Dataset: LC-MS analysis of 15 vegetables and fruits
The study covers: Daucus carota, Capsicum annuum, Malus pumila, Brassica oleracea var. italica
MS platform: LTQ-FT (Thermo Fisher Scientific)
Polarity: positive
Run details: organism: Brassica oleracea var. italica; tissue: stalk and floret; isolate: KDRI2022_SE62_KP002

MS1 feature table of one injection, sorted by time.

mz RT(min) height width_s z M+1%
318.300 67.17 1.0e5 16 1 15
691.434 67.29 1.3e4 29 - -
488.663 67.29 9.7e3 15 - -
534.320 67.46 2.7e4 22 - -
328.167 67.46 9.7e3 18 - -
856.451 67.50 1.3e5 18 1 43
821.415 67.50 1.0e5 18 1 44
839.426 67.50 6.8e4 18 1 43
861.405 67.50 3.5e4 18 1 45
677.374 67.50 3.2e4 18 1 36
353.269 67.50 2.4e4 18 - -
877.380 67.50 2.2e4 18 - -
659.366 67.50 1.7e4 11 - -
497.309 67.50 1.3e4 15 - -
492.272 67.54 1.1e4 19 - -
663.379 67.54 7.3e3 30 - -
1066.482 67.60 1.5e4 20 - -
465.297 67.60 1.3e4 245 - -
1151.654 67.67 1.6e4 53 1 55
576.833 67.74 6.9e3 78 - -
671.963 67.80 1.3e4 15 - -
293.211 67.86 1.4e4 31 - -
360.276 67.86 1.3e4 27 - -
275.200 67.86 1.3e4 23 - -
534.319 67.92 6.4e4 19 1 28
437.266 67.92 9.2e3 498 - -
789.416 67.92 8.8e3 75 - -
448.246 67.98 1.1e5 19 1 21
481.219 67.98 8.1e4 26 1 24
550.314 67.98 3.6e4 22 1 32
852.343 68.05 8.2e3 39 - -
258.279 68.17 3.4e4 18 - -
846.080 68.17 7.9e3 59 - -
577.337 68.26 4.3e4 36 1 36
541.316 68.26 1.6e4 32 - -
523.305 68.26 9.6e3 28 - -
542.317 68.26 9.4e3 36 - -
594.364 68.35 5.5e4 40 1 34
615.291 68.35 4.8e4 47 1 30
608.379 68.35 3.3e4 28 - -
